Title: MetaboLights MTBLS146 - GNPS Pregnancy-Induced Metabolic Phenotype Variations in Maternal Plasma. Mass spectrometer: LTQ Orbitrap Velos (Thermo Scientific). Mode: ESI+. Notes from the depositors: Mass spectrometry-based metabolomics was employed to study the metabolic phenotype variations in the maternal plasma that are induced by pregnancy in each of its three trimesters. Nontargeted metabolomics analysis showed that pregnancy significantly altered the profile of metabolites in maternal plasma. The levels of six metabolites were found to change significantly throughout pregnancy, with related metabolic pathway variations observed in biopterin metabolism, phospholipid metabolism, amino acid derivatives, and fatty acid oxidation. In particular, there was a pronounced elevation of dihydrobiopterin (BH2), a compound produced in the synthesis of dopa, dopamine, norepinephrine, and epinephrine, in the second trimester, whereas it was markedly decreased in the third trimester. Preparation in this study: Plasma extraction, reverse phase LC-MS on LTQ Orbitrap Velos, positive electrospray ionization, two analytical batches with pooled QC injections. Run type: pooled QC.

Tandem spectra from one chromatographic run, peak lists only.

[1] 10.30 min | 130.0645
Product m/z|rel. int.
113.111|125
112.072|201
103.078|54
101.078|24
100.099|21
99.086|65
97.928|105
88.090|149
86.994|249
86.097|148
85.047|87
84.103|999
56.055|12

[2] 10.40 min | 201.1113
Product m/z|rel. int.
184.134|11
183.101|999
174.151|10
173.107|80
171.974|13
171.165|15
169.057|71
165.069|31
159.156|52
158.152|12
157.155|14
155.125|30
153.160|28
147.133|60
145.082|34
143.168|15
130.086|12
129.069|870
127.117|10
114.137|12
101.090|45

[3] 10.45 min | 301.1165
Product m/z|rel. int.
283.781|37
283.156|999
257.195|202
255.212|637
241.208|49

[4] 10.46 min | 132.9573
Product m/z|rel. int.
119.057|33
115.083|86
106.073|47
105.103|874
103.080|20
101.037|905
97.069|29
90.070|30
88.981|999
88.084|98

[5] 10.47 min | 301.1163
Product m/z|rel. int.
283.215|999
257.212|198
255.228|613
241.184|32

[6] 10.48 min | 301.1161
Product m/z|rel. int.
283.775|35
283.162|999
257.180|205
255.766|21
255.153|623
241.182|26

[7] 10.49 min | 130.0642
Product m/z|rel. int.
109.066|10
99.124|66
94.931|11
87.058|92
86.104|121
84.112|999

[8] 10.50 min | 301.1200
Product m/z|rel. int.
283.219|999
257.210|203
255.194|617
241.171|21

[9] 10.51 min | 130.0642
Product m/z|rel. int.
126.007|47
119.939|47
113.075|651
101.041|53
99.935|76
87.014|484
86.038|999
85.042|151
83.068|266
74.107|356
70.071|70
58.019|117

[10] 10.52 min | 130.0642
Product m/z|rel. int.
114.022|78
113.089|999
112.092|660
99.041|111
87.058|689
86.101|389
85.108|218
58.087|96

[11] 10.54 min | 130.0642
Product m/z|rel. int.
113.114|415
112.106|874
90.954|613
88.096|289
86.981|999
86.076|300
84.926|151
83.104|111
70.065|373

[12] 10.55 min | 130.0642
Product m/z|rel. int.
113.220|217
112.191|117
103.201|22
102.149|370
98.154|80
89.184|21
88.136|191
87.118|114
86.124|42
85.091|66
84.181|999
75.163|13
73.152|17

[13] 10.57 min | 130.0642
Product m/z|rel. int.
114.101|61
113.146|281
112.087|191
110.080|17
100.087|69
87.014|205
86.109|130
85.113|239
84.066|999
74.032|144

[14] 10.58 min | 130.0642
Product m/z|rel. int.
116.016|18
112.081|245
101.095|50
99.112|129
87.002|255
86.048|117
84.075|999
58.080|34

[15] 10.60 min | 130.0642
Product m/z|rel. int.
114.915|13
112.091|164
110.141|15
108.149|26
101.124|19
99.118|117
88.045|131
86.964|416
86.064|111
85.071|152
84.094|999
74.105|120
56.051|26

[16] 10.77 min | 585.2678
Product m/z|rel. int.
568.867|999
567.984|699
551.354|27
550.320|225
532.347|37
525.361|30
524.332|67
512.263|24
508.391|36
490.354|34
462.409|59
456.378|67
450.429|26
449.478|57
432.440|25
412.482|29
300.186|414
285.768|763
285.009|63
282.868|194
281.867|22
271.735|53
269.963|21
267.874|188
239.833|58
227.980|27
227.146|22
225.749|74

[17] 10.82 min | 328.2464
Product m/z|rel. int.
328.248|16
310.053|29
285.276|12
283.195|17
282.193|17
269.254|999
185.120|21
167.136|174
149.151|118
144.128|21
121.128|11
107.130|15

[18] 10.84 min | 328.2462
Product m/z|rel. int.
310.332|27
296.350|14
285.151|11
283.189|20
282.236|12
269.248|999
185.169|21
167.157|156
149.155|105
144.109|23
123.122|16
121.143|13
107.098|11

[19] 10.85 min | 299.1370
Product m/z|rel. int.
285.182|28
284.212|272
283.115|19
282.194|177
281.218|86
272.275|77
271.226|999
270.257|19
269.183|31
267.200|22
264.187|18
258.281|20
257.218|143
256.236|76
255.219|117
254.196|169
253.193|52
240.186|187
239.185|142
238.208|84
236.153|21
227.194|40
226.128|83
225.150|46
212.165|51
211.132|48
210.138|21
198.129|57

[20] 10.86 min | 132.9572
Product m/z|rel. int.
119.079|22
115.083|38
105.092|993
101.003|857
100.129|10
91.022|92
90.090|35
88.961|999
88.042|79
85.117|10
79.001|25

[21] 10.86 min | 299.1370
Product m/z|rel. int.
285.254|25
284.228|302
283.213|20
282.231|165
281.267|84
272.268|92
271.277|999
270.321|19
269.246|39
267.288|21
257.238|154
256.205|65
255.241|135
254.241|164
253.256|53
241.207|21
240.226|191
239.218|162
238.238|80
236.212|17
227.208|47
226.204|97
225.179|46
212.195|50
211.199|42
210.219|20
198.158|52
197.135|21

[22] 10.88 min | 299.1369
Product m/z|rel. int.
285.272|30
284.197|252
283.204|27
282.184|165
281.240|92
272.206|124
271.231|999
270.311|23
269.267|35
257.197|166
256.229|78
255.218|142
254.212|164
253.235|52
241.151|27
240.194|208
239.174|143
238.230|71
236.155|21
227.160|41
226.169|96
225.167|53
212.185|61
211.147|54
210.175|18
198.119|54
197.153|23
196.158|19

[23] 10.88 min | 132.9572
Product m/z|rel. int.
116.157|13
115.138|13
105.095|999
103.070|14
101.017|597
97.084|16
93.131|31
91.050|69
90.054|21
88.982|910
87.071|92

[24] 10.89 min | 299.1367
Product m/z|rel. int.
285.219|45
284.224|267
283.265|22
282.213|187
281.245|86
272.219|142
271.248|999
270.274|19
269.230|40
267.240|18
258.218|25
257.216|178
256.217|73
255.225|158
254.224|149
253.244|49
241.257|29
240.197|213
239.188|162
238.196|86
227.275|52
226.181|103
225.175|75
212.183|79
211.190|55
198.122|58
197.211|24
196.238|18

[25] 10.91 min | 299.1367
Product m/z|rel. int.
285.206|40
284.201|286
283.143|30
282.196|160
281.239|119
272.225|136
271.218|999
269.220|38
267.234|17
258.228|28
257.180|181
256.168|75
255.212|178
254.183|164
253.245|58
241.158|39
240.153|210
239.170|198
238.181|76
236.252|20
227.137|58
226.138|143
225.146|70
212.167|75
211.163|53
210.123|19
198.157|61
197.075|26

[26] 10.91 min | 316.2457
Product m/z|rel. int.
301.331|17
299.188|92
298.249|121
289.227|23
288.317|62
285.127|16
284.229|28
280.287|11
272.256|16
271.159|91
270.221|35
258.085|16
257.216|999
256.240|21
255.286|18
219.053|13
215.224|12
155.144|197
144.151|27

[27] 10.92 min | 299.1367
Product m/z|rel. int.
285.233|37
284.202|254
283.305|27
282.238|154
281.240|114
272.209|141
271.243|999
269.230|58
267.283|25
258.196|21
257.202|234
256.194|83
255.238|186
254.222|144
253.233|63
241.160|45
240.164|245
239.174|235
238.186|78
236.174|22
227.151|62
226.158|168
225.161|95
212.158|79
211.182|47
210.244|34
198.115|73
197.169|35

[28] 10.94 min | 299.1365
Product m/z|rel. int.
285.274|44
284.190|259
283.197|27
282.198|165
281.238|156
272.204|123
271.216|999
270.241|21
269.151|56
267.258|23
258.162|19
257.169|225
256.168|97
255.189|229
254.159|136
253.176|77
241.174|43
240.164|293
239.163|241
238.167|71
227.123|82
226.143|160
225.144|98
212.133|118
211.107|47
198.103|70
197.067|31
183.091|18

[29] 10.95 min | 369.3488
Product m/z|rel. int.
351.318|398
341.234|200
337.234|135
299.363|163
285.314|212
271.326|172
257.281|663
245.279|241
243.273|999
233.273|734
229.256|376
219.262|312
217.202|231
215.216|458
205.219|182
203.210|566
201.169|203
189.181|596
179.213|168
175.153|436
163.167|231
161.179|874
149.169|377
147.153|587
135.156|590
133.171|145
121.140|151
109.142|132

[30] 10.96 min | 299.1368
Product m/z|rel. int.
285.277|50
284.209|278
282.191|153
281.253|241
272.197|138
271.213|999
269.241|70
267.193|57
258.205|38
257.199|253
256.237|109
255.195|271
254.203|133
253.219|120
241.225|46
240.171|327
239.172|260
238.161|83
229.164|31
227.135|105
226.167|214
225.228|107
224.232|32
212.140|100
211.147|64
198.106|79
197.090|36
183.159|33

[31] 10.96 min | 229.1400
Product m/z|rel. int.
214.167|66
212.109|70
211.089|999
202.079|17
201.095|129
197.101|178
194.139|33
193.105|136
187.172|100
186.148|16
185.041|48
183.050|61
179.226|58
173.149|46
171.145|15
162.022|16
161.152|33
159.165|22
157.148|20
155.195|16
147.022|432
144.047|38
141.153|33
133.158|16
129.063|382
117.153|44
111.149|65
101.110|26

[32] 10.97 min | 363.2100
Product m/z|rel. int.
345.267|599
327.296|999
315.287|62
309.258|616
301.329|35
299.286|55
297.276|229
291.262|173
285.250|50
281.278|150
279.282|80
273.311|34
269.263|146
267.245|274
263.224|49
251.223|83
249.192|92
241.207|77
239.190|32
225.144|52
223.199|48
209.130|46
201.186|38
185.171|34
175.131|35
171.195|29
147.148|38
121.108|115

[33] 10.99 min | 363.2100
Product m/z|rel. int.
345.276|627
327.885|47
327.275|999
315.283|67
309.863|35
309.257|606
299.273|65
297.273|212
291.266|190
285.255|47
281.225|170
279.227|81
269.267|159
267.233|288
263.205|40
256.310|44
251.198|86
249.228|85
243.204|40
241.202|76
239.180|48
225.169|56
223.176|59
201.108|36
187.130|45
175.213|34
147.118|38
121.098|123

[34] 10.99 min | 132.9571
Product m/z|rel. int.
115.152|18
106.077|18
105.093|999
101.961|15
100.990|542
91.032|82
90.040|12
88.924|567
88.024|56
87.051|69

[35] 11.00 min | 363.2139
Product m/z|rel. int.
345.262|515
327.281|999
315.306|71
309.296|559
300.373|129
299.320|56
297.255|222
291.252|159
285.253|43
281.252|170
279.223|64
273.231|48
269.242|130
267.254|268
263.217|53
251.242|72
249.228|68
243.267|38
241.185|68
239.203|40
225.173|48
223.177|66
209.110|38
207.126|30
187.135|31
175.142|40
147.082|30
121.066|100

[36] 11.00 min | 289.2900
Product m/z|rel. int.
271.305|56
270.333|104
107.072|122
106.115|999
102.142|17
89.080|27
88.079|232

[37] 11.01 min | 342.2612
Product m/z|rel. int.
325.236|17
324.254|25
314.159|13
310.375|13
283.253|999
213.136|10
199.110|36
181.150|269
163.136|192
157.027|27
144.078|33
107.137|14

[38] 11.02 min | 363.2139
Product m/z|rel. int.
345.278|578
327.267|999
315.300|75
309.257|568
300.357|128
299.286|67
297.269|229
291.264|189
285.260|42
281.240|141
279.218|71
273.301|38
269.238|146
267.201|297
263.285|50
256.308|48
251.188|93
249.269|89
241.290|66
239.142|50
225.185|42
223.199|58
209.156|39
187.123|37
175.135|39
173.222|38
147.133|45
121.101|104

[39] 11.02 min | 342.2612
Product m/z|rel. int.
325.303|17
324.306|42
283.258|999
282.294|13
199.134|23
181.146|273
163.144|162
157.061|32
144.116|17
107.131|11

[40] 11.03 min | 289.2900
Product m/z|rel. int.
271.332|112
107.104|134
106.123|999
102.110|21
89.087|39
88.116|280
85.112|13

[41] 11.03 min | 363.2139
Product m/z|rel. int.
345.336|579
344.652|38
327.298|999
315.304|71
309.282|652
299.330|60
297.266|198
291.287|162
285.299|69
281.268|147
279.264|72
269.213|148
267.255|298
265.276|33
263.243|47
251.181|82
249.224|68
243.162|36
241.224|82
239.195|42
225.186|54
223.193|66
209.170|48
201.151|38
187.188|37
171.119|33
147.136|38
121.114|112

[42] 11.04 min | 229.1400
Product m/z|rel. int.
214.159|15
212.263|219
211.128|999
207.166|13
201.157|72
200.228|17
199.108|15
198.235|15
197.091|99
194.116|71
193.154|132
187.163|94
186.110|11
185.125|19
184.132|11
183.203|49
176.222|27
173.210|27
169.208|27
159.168|26
157.157|29
147.061|498
144.169|77
141.105|47
129.064|368
111.107|58
71.079|12

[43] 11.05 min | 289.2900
Product m/z|rel. int.
107.127|163
106.122|999
89.106|35
88.101|270

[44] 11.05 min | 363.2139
Product m/z|rel. int.
345.332|551
327.321|999
315.289|62
309.310|585
299.279|58
297.310|230
291.282|174
285.314|52
281.288|162
279.232|81
269.293|160
267.267|295
263.265|45
256.321|33
251.255|74
249.245|76
243.213|33
241.223|76
239.232|37
231.203|43
223.206|72
209.161|42
187.097|36
185.203|34
175.151|33
173.109|32
147.151|44
121.115|127

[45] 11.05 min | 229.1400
Product m/z|rel. int.
215.102|14
212.255|147
211.129|999
202.183|22
201.138|77
199.220|52
198.171|11
197.160|108
194.232|47
193.213|122
187.142|38
185.208|21
184.043|15
183.114|29
179.221|17
175.145|11
173.109|25
169.130|28
151.141|10
147.069|444
144.124|39
141.187|20
129.082|325
116.998|59
101.115|20
83.096|52

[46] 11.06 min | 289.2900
Product m/z|rel. int.
271.392|98
270.370|217
244.342|15
107.139|111
106.166|999
102.201|27
89.149|31
88.160|275
85.147|13

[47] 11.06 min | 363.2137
Product m/z|rel. int.
345.302|563
327.338|999
315.329|74
309.327|593
299.307|64
297.329|214
291.288|182
281.281|161
279.277|69
273.310|39
269.299|148
267.289|260
251.242|80
249.240|94
243.227|45
241.236|82
239.218|38
231.174|29
225.190|49
223.208|59
209.198|34
207.184|34
201.232|38
187.161|32
185.138|37
175.155|36
171.160|32
121.135|109

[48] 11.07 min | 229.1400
Product m/z|rel. int.
215.089|19
214.169|13
213.182|13
212.243|141
211.094|999
202.217|12
201.135|81
198.997|42
197.169|66
194.236|75
193.068|81
187.139|36
185.900|19
185.130|18
183.154|81
179.093|17
176.146|49
173.013|34
171.069|12
169.071|20
155.146|35
147.037|471
144.159|23
141.107|44
129.011|331
117.112|38
111.077|84
71.046|27

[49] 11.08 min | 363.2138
Product m/z|rel. int.
345.275|604
335.213|44
327.970|37
327.289|999
315.258|67
309.285|600
300.371|51
299.221|63
297.236|203
291.236|169
285.238|57
281.219|149
279.215|76
269.230|140
267.216|267
263.200|48
251.213|88
249.227|85
243.178|32
241.179|67
239.183|43
225.177|58
223.147|63
209.093|38
187.050|34
175.088|38
147.140|39
121.079|121

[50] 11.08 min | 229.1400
Product m/z|rel. int.
215.111|17
214.261|19
212.192|129
211.153|999
202.041|14
201.093|113
200.125|12
199.096|37
197.131|95
194.181|98
193.080|138
188.199|14
187.152|70
186.093|20
185.145|32
184.080|15
183.182|57
176.203|52
173.119|48
171.202|12
169.113|26
159.145|14
157.178|14
147.055|481
129.077|327
123.070|15
117.044|31
109.134|14

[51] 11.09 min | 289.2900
Product m/z|rel. int.
226.282|21
107.089|89
106.139|999
102.136|178
89.101|27
88.115|394
